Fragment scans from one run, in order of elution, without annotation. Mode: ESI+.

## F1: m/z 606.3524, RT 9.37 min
strong (>30%): 252.9495
medium (5-30%): 234.9374 253.9476 254.9498
weak (<5%): 171.1131 225.0383 235.9357 246.9779 276.9858 278.9856 281.2831 337.0647 361.0886 379.1845 503.2830 561.9982 604.3254

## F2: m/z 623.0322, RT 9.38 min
strong (>30%): 477.9888 540.0056 558.0178 623.0308
medium (5-30%): 289.9410 290.9271 331.9489 351.9577 353.9579 393.9690 413.9763 415.9715 455.9879 457.9810 475.9920 541.0090
weak (<5%): 291.9349 478.9913

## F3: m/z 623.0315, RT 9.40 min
strong (>30%): 477.9886 540.0065 558.0179 623.0323
medium (5-30%): 245.9346 287.9478 289.9409 331.9518 351.9574 353.9505 373.9626 393.9694 413.9733 415.9719 455.9853 457.9821 475.9942 541.0095

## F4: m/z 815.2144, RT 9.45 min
strong (>30%): 167.0533 239.0929 285.0082 299.0597 355.0684 356.0690 359.0268
medium (5-30%): 221.0818 225.0405 240.0936 300.0605 301.0590 344.9753 357.0667 360.0279 373.0795 415.0354 418.9940

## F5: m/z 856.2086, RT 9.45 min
strong (>30%): 856.2077
medium (5-30%): 223.0611 225.0451 285.0079 287.0063 299.0605 300.0594 301.0571 355.0683 356.0692 357.0667 358.0671 359.0255 360.0268 361.0249 371.0991 373.0952 431.0860

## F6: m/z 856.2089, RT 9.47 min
strong (>30%): 355.0688 357.0656 856.2111
medium (5-30%): 167.0535 223.0590 285.0066 286.0092 299.0605 300.0636 301.0568 356.0696 358.0671 359.0283 360.0280 361.0254 371.0982 373.0919 431.0861

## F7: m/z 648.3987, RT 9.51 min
strong (>30%): 252.9475
medium (5-30%): 234.9375 253.9453 254.9493 276.9833 291.0009
weak (<5%): 236.9420 294.9941

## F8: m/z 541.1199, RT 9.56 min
strong (>30%): 541.1201
medium (5-30%): 301.0584
weak (<5%): 149.0443 167.0528 168.0538 169.0500 225.0423 241.0913 283.0450 299.0607 300.0612 302.0590 303.0572 345.9774 346.9716 361.0256 417.0312 418.0369

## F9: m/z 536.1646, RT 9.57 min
strong (>30%): 167.0529 299.0602
medium (5-30%): 149.0418 223.0614 225.0409 239.0927 281.0488 300.0603 301.0580 344.9751 359.0271 415.0350
weak (<5%): 168.0533 283.0303 345.9753 346.9727 360.0283 416.0357

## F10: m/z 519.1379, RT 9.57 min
strong (>30%): 167.0529 299.0599
medium (5-30%): 149.0430 168.0539 223.0610 225.0403 239.0931 281.0489 283.0290 300.0605 301.0596 326.9640 344.9756 345.9753 359.0268
weak (<5%): 169.0501 346.9735 415.0340

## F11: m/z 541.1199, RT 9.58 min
strong (>30%): 541.1193
medium (5-30%): 301.0569
weak (<5%): 149.0440 167.0520 168.0525 169.0493 225.0401 281.0500 283.0454 299.0590 300.0587 302.0577 303.0538 346.9714 347.9682 361.0254 417.0348 418.0312

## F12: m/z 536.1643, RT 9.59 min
strong (>30%): 167.0527 299.0598
medium (5-30%): 149.0421 223.0618 225.0414 239.0928 281.0494 300.0606 301.0573 344.9757 345.9756 359.0272 415.0349
weak (<5%): 168.0529 282.0504 283.0322 346.9720 416.0349

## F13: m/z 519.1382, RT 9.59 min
strong (>30%): 167.0529 299.0599
medium (5-30%): 149.0420 168.0542 225.0407 239.0930 281.0491 283.0290 300.0598 301.0579 344.9752 345.9754 359.0279 415.0367
weak (<5%): 147.0628 223.0627 326.9648 346.9748

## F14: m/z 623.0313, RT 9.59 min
strong (>30%): 477.9868 540.0041 558.0151 623.0321
medium (5-30%): 245.9360 269.9351 289.9404 290.9245 331.9532 351.9601 353.9536 391.9721 393.9699 413.9756 415.9716 455.9863 475.9931 541.0092

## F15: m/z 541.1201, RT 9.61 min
strong (>30%): 541.1194
medium (5-30%): 167.0534 299.0604 300.0616 301.0581
weak (<5%): 149.0410 168.0523 169.0519 239.0926 282.0504 283.0432 302.0562 303.0571 345.9773 346.9733 361.0287 417.0345 418.0319

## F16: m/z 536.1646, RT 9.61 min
strong (>30%): 167.0526 299.0598
medium (5-30%): 149.0419 168.0532 223.0615 225.0406 239.0928 281.0497 300.0609 301.0596 344.9749 345.9766 359.0286 415.0363 416.0366
weak (<5%): 147.0628 283.0320 346.9739

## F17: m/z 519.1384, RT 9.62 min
strong (>30%): 167.0533 299.0606
medium (5-30%): 149.0437 168.0526 223.0614 225.0406 239.0944 281.0503 282.0484 283.0287 300.0606 301.0576 326.9638 344.9760 345.9752 359.0287 415.0325
weak (<5%): 147.0616

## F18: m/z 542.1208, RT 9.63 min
strong (>30%): 542.1212
medium (5-30%): 167.0540 301.0584 302.0555
weak (<5%): 168.0529 169.0482 239.0974 240.0960 283.0512 299.0598 300.0625 303.0580 345.9756 347.9738 348.9705 361.0218 417.0366 418.0331

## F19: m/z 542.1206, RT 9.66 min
strong (>30%): 542.1195
medium (5-30%): 301.0572 302.0606
weak (<5%): 147.0634 149.0420 167.0522 169.0526 225.0359 225.0600 227.0367 240.0920 281.0521 282.0477 299.0602 300.0629 303.0475 347.9712 360.0380

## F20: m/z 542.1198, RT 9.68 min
strong (>30%): 542.1199
medium (5-30%): 167.0532 300.0602 301.0522
weak (<5%): 168.0511 169.0474 239.0949 283.0462 299.0613 302.0598 303.0545 327.2077 344.9801 346.9683 348.9636 361.0253 417.0371 418.0392

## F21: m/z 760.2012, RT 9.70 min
strong (>30%): 223.0621 225.0396 285.0074 299.0589 300.0575 355.0697 356.0664 371.0995
medium (5-30%): 167.0497 224.0628 281.0518 303.0211 357.0652 359.0232 361.0216 372.0944 373.0877 429.0881

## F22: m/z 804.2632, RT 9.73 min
strong (>30%): 167.0515 221.0829 225.0397 239.0916 240.0957 299.0616 355.0656 359.0225 474.9993
medium (5-30%): 285.0093 303.0190 356.0660 415.0376 475.9972 477.0033 478.9601 549.0204 550.0211

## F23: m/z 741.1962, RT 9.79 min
strong (>30%): 167.0535 225.0419 239.0933 299.0582 300.0573 359.0294
medium (5-30%): 149.0425 227.0390 241.0882 281.0514 285.0125 341.0122 344.9809 360.0252 361.0235 415.0354 416.0355 429.0885

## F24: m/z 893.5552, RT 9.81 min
strong (>30%): 539.2406 540.2441
medium (5-30%): 541.2482 615.2587 616.2618 893.5542
weak (<5%): 167.0539 583.2288 614.2517

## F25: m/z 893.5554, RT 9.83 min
strong (>30%): 539.2400 540.2433
medium (5-30%): 541.2445 615.2552 616.2613 893.5568
weak (<5%): 583.2299 614.2477

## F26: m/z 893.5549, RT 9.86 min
strong (>30%): 539.2399 540.2435
medium (5-30%): 541.2443 615.2563 616.2616 893.5536
weak (<5%): 583.2288 614.2430

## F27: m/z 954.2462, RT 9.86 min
strong (>30%): 167.0537 239.0918 299.0588 355.0675 359.0262 541.1210 594.9380 608.9869 609.9869 610.9863 624.9814 683.0103 713.0518 714.0591 801.1265 802.1188 819.1320 820.1282

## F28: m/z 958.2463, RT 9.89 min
strong (>30%): 167.0531 239.0905 299.0606 301.0569 355.0682 356.0675 357.0649 359.0260 608.9857 609.9940 610.9830 625.9861 685.0067 802.1252 803.1196 820.1402
medium (5-30%): 361.0182 430.0825

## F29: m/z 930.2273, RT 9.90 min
strong (>30%): 355.0688 356.0681 357.0658 930.2277
medium (5-30%): 223.0614 285.0082 299.0608 300.0601 301.0578 358.0673 359.0273 360.0262 361.0242 371.1006 372.1001 373.0945 429.0855 431.0855

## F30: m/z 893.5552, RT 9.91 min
strong (>30%): 539.2397 540.2443
medium (5-30%): 239.0933 541.2480 615.2560 616.2590 893.5546
weak (<5%): 225.0411 299.0586 355.0672 356.0697 359.0253 583.2278 614.2493

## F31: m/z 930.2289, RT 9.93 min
strong (>30%): 223.0603 299.0591 355.0685 356.0694 357.0672 358.0638 359.0250 360.0254 361.0247 373.0968 431.0813 930.2328
medium (5-30%): 239.0906 300.0576 301.0578 371.0983 429.0892 430.0827

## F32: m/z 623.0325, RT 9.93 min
strong (>30%): 393.9674 540.0034 558.0142 623.0336
medium (5-30%): 125.9893 269.9329 289.9441 291.9318 331.9492 351.9645 353.9551 391.9795 413.9669 415.9698 455.9891 475.9996 477.9925 541.0079

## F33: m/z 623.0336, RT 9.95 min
strong (>30%): 477.9842 540.0051 623.0340
medium (5-30%): 204.9721 206.9642 289.9390 291.9366 309.9497 311.9511 331.9470 351.9627 393.9697 413.9717 415.9712 455.9879 475.9947 541.0163 558.0101

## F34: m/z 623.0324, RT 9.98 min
strong (>30%): 477.9831 540.0028 623.0270
medium (5-30%): 246.9103 289.9446 311.9436 331.9470 334.9344 393.9688 394.9682 413.9688 414.9586 415.9675 455.9836 457.9771 475.9886 541.0047 558.0114

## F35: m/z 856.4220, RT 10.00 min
strong (>30%): 372.8810 390.8946 396.9182 414.9301 415.9283 456.9727
medium (5-30%): 354.8707 373.8823 374.8790 391.8852 392.8944 397.9190 398.9185 416.9278 438.9597 440.9677 457.9741 481.0085

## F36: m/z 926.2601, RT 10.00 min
strong (>30%): 167.0523 239.0921 299.0605 355.0656 356.0668 359.0294 668.9498
medium (5-30%): 223.0621 285.0062 300.0598 360.0300 361.0200 371.0972 429.0925 534.9692 608.9842 669.9568 670.9441

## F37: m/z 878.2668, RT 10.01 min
strong (>30%): 167.0527 239.0926 299.0601 549.0207
medium (5-30%): 168.0562 221.0809 225.0399 300.0568 355.0687 415.0399 478.9619 550.0302 594.2784 595.2767 637.0901 638.0934 639.0932 874.5748

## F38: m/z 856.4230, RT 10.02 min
strong (>30%): 372.8823 390.8954 391.8939 396.9203 414.9290 438.9676 456.9756
medium (5-30%): 239.0914 357.0658 373.8834 374.8763 392.8921 398.9108 415.9279 418.0348 440.9650 474.9927 499.0305

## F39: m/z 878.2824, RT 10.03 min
strong (>30%): 167.0529 225.0419 239.0927 415.0367 478.9617 549.0211
medium (5-30%): 149.0428 211.0177 240.0909 299.0611 355.0704 359.0282 418.9942 460.9440 475.0068 550.0199 594.9378 637.0967

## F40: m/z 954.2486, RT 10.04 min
strong (>30%): 167.0516 239.0922 299.0600 594.9359 608.9896 683.0058 771.0848
medium (5-30%): 135.0166 149.0411 168.0564 549.0201 595.9370 596.9362 609.9877 668.9493 684.0056 685.0056 772.0757

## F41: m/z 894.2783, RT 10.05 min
strong (>30%): 167.0531 239.0917 539.2394 540.2498
medium (5-30%): 149.0422 221.0822 225.0406 241.0921 285.0346 299.0613 355.0685 415.0338 534.9685 541.2390 610.9899 615.2595 616.2670 623.0444

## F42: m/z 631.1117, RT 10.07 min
strong (>30%): 631.1151
medium (5-30%): 193.1286
weak (<5%): 139.1094 144.9898 177.1634 300.0476

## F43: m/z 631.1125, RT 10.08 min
strong (>30%): 631.1172
weak (<5%): 631.5670

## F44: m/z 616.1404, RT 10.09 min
strong (>30%): 167.0537 239.0920 240.0950 241.0904 287.0061 301.0589 356.0694 357.0661 358.0671 359.0640 616.1391
medium (5-30%): 169.0498 285.0081 286.0080 299.0589 300.0605 302.0581 420.9917

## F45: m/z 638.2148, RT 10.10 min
strong (>30%): 239.0934 285.0040 299.0580 355.0683 356.0703
medium (5-30%): 124.0826 167.0510 225.0368 267.0008 281.0478 286.0035 287.0028 300.0549 301.0512 357.0687 400.9836 418.9985 638.2053

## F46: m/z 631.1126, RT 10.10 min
strong (>30%): 631.1127
medium (5-30%): 223.0642
weak (<5%): 143.1056 250.0714 257.2422 263.0985 268.2897 405.3471 542.4431

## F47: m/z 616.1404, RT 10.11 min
strong (>30%): 167.0533 239.0933 240.0931 241.0901 285.0093 286.0084 287.0059 300.0597 301.0575 355.0694 356.0680 357.0660 358.0671 359.0645 616.1398
medium (5-30%): 299.0587 302.0591 420.9930

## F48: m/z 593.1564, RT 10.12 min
strong (>30%): 167.0527 239.0922 285.0077 299.0604 303.0204 355.0680
medium (5-30%): 149.0418 240.0938 241.0953 266.9955 286.0096 287.0027 300.0609 344.9800 356.0678 357.0700 373.0790 418.9902

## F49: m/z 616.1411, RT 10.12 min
strong (>30%): 167.0532 239.0925 240.0936 241.0904 285.0076 286.0083 287.0063 299.0595 300.0599 301.0579 302.0589 355.0682 356.0698 357.0664 358.0673 359.0641 616.1407
medium (5-30%): 169.0509

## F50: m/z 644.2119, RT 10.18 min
strong (>30%): 237.0768 238.0777 239.0761
medium (5-30%): 165.0504 167.0488 206.1059 225.0378 241.0742 641.5583 642.5444
weak (<5%): 149.0427 173.0251 230.0144 240.0818 240.9814 301.0551 312.0934 641.3184

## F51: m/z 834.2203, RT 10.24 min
strong (>30%): 223.0607 299.0602 355.0677 356.0693 359.0270 371.0968
medium (5-30%): 167.0528 224.0637 225.0404 281.0491 285.0068 297.0822 300.0610 303.0201 357.0665 361.0339 373.0826 429.0816

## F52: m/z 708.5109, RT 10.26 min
strong (>30%): 495.2641 551.3267 552.3300 607.3893 663.4535
medium (5-30%): 439.2015 496.2690 497.2689 553.3339 608.3928 609.3943 664.4547
weak (<5%): 383.1390 440.2061 665.4624

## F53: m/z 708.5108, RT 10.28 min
strong (>30%): 495.2637 496.2672 551.3265 552.3309 607.3906 663.4531
medium (5-30%): 439.2011 440.2047 553.3372 608.3932 609.3948 664.4581
weak (<5%): 383.1405 497.2703 665.4601

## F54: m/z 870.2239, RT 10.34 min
strong (>30%): 237.0780 238.0796 239.0761 299.0596 355.0689 356.0716 357.0696 358.0663 593.2780 870.2249
medium (5-30%): 300.0592 301.0599 359.0272 360.0298 361.0258 533.2560 592.2705 594.2773

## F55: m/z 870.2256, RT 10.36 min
strong (>30%): 593.2733
medium (5-30%): 237.0739 239.0870 299.0619 355.0685 357.0694 533.2508 534.2612 592.2659 594.2769 870.2215
weak (<5%): 167.0568 225.0418 238.0801 240.0934 302.0565 358.0632 595.2769

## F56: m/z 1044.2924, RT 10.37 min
strong (>30%): 167.0531 239.0922
medium (5-30%): 149.0430 168.0546 221.0773 225.0423 240.0941 299.0583 355.0675 415.0384 476.0044 534.9727 535.9694 549.0159 594.9372 668.9535 683.0085 684.0123

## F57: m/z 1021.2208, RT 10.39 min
strong (>30%): 1021.2160
medium (5-30%): 167.0534 168.0535 221.0941 225.0480 239.0882 240.0944 241.0889 299.0589 477.0247 478.9594 535.9663 536.9777 550.0143 595.9653 596.9314 670.9567 684.0082

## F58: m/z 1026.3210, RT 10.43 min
strong (>30%): 299.0581 355.0698 467.0956 507.0917 541.1223 542.1191 543.1168 615.1422
medium (5-30%): 167.0515 359.0242 371.0999 373.0807 429.0814 433.0679 616.1383 617.1341 1023.2152 1024.2225

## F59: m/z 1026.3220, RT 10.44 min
strong (>30%): 299.0593 355.0692 359.0263 371.0992 541.1204 542.1155 543.1144
medium (5-30%): 239.0927 300.0614 356.0686 372.0989 429.0859 467.0985 507.0948 615.1409 616.1411 617.1357 1023.2106

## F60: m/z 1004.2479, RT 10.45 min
strong (>30%): 355.0681 356.0693 357.0669 1004.2473
medium (5-30%): 223.0616 299.0597 300.0603 301.0593 358.0659 359.0268 360.0280 361.0239 371.1006 372.1004 373.0956 429.0883 430.0876 431.0868

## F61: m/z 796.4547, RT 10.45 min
strong (>30%): 294.9045 336.9498 354.9602 378.9961 397.0092
medium (5-30%): 295.9027 296.9026 312.9150 330.9320 337.9482 338.9460 355.9564 356.9630 380.0028 381.0017 421.0439 439.0561 463.0901

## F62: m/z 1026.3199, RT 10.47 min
strong (>30%): 355.0657 507.0916 541.1221 542.1163 543.1152
medium (5-30%): 239.0905 359.0261 371.1059 429.0899 467.1017 468.1020 469.1061 544.1264 582.1066 615.1395 616.1406 617.1339 1023.2127

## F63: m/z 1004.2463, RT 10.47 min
strong (>30%): 299.0602 355.0673 356.0696 357.0657 359.0260 371.1005 1004.2482
medium (5-30%): 285.0078 300.0623 301.0581 358.0678 360.0276 361.0246 372.0997 373.0953 429.0877 430.0883 431.0845

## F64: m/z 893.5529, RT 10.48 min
strong (>30%): 539.2405 540.2435 615.2536
medium (5-30%): 541.2464 616.2590 893.5535
weak (<5%): 583.2297 584.2294 614.2526 617.2573

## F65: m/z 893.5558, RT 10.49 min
strong (>30%): 539.2411 540.2426 615.2570
medium (5-30%): 541.2495 616.2581 893.5578
weak (<5%): 583.2292 614.2477

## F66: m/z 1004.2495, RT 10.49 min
strong (>30%): 299.0601 300.0591 355.0677 356.0702 357.0673 359.0247 361.0206 371.1001 1004.2529
medium (5-30%): 225.0449 239.0974 301.0567 358.0653 360.0282 372.0980 373.0938 430.0857 431.0841

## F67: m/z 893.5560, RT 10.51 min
strong (>30%): 539.2407 540.2418 615.2560
medium (5-30%): 541.2531 616.2615 893.5529
weak (<5%): 583.2347 614.2511 617.2617

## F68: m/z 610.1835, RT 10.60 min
strong (>30%): 167.0527 239.0927 285.0081 299.0595 355.0686 356.0687
medium (5-30%): 221.0817 240.0932 266.9964 281.0500 286.0088 287.0063 300.0610 303.0189 344.9731 357.0673 418.9960 419.9956

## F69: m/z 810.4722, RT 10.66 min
strong (>30%): 294.9048 336.9510 354.9618 368.9771
medium (5-30%): 295.9040 296.9005 312.9142 337.9471 338.9460 350.9673 355.9649 378.9974 379.9973 393.0125 394.0114 397.0088 411.0267 453.0721

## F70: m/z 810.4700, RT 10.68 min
strong (>30%): 294.9021 336.9502 354.9595 368.9800 379.0010
medium (5-30%): 295.9090 312.9171 330.9231 337.9533 338.9425 350.9687 393.0120 397.0054 398.0102 411.0208 435.0641 453.0782 495.1143

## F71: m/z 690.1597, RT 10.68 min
strong (>30%): 167.0525 225.0402 239.0932 241.0907 357.0658 358.0669 359.0286 360.0271 361.0250 362.0250 431.0862 432.0828 690.1592
medium (5-30%): 226.0406 227.0381 240.0940 356.0704 363.0238

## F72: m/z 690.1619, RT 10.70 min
strong (>30%): 167.0536 225.0405 239.0932 240.0944 357.0666 359.0268 360.0274 361.0246 362.0249 431.0864 432.0856 690.1584
medium (5-30%): 227.0376 241.0916 301.0579 356.0697 358.0677 363.0222

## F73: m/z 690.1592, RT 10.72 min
strong (>30%): 167.0531 225.0421 239.0930 240.0943 241.0907 357.0661 359.0269 360.0273 361.0262 362.0252 431.0850 690.1583
medium (5-30%): 227.0388 299.0601 301.0577 356.0692 363.0236 432.0864

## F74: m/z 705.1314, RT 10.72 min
strong (>30%): 705.1340
medium (5-30%): 150.1311 361.0439 416.1680 562.1255
weak (<5%): 347.0941 440.3540

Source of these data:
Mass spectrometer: maXis
Run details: run type: blank; method: C18 reversed phase LC, maXis Q-TOF, ESI positive
Study: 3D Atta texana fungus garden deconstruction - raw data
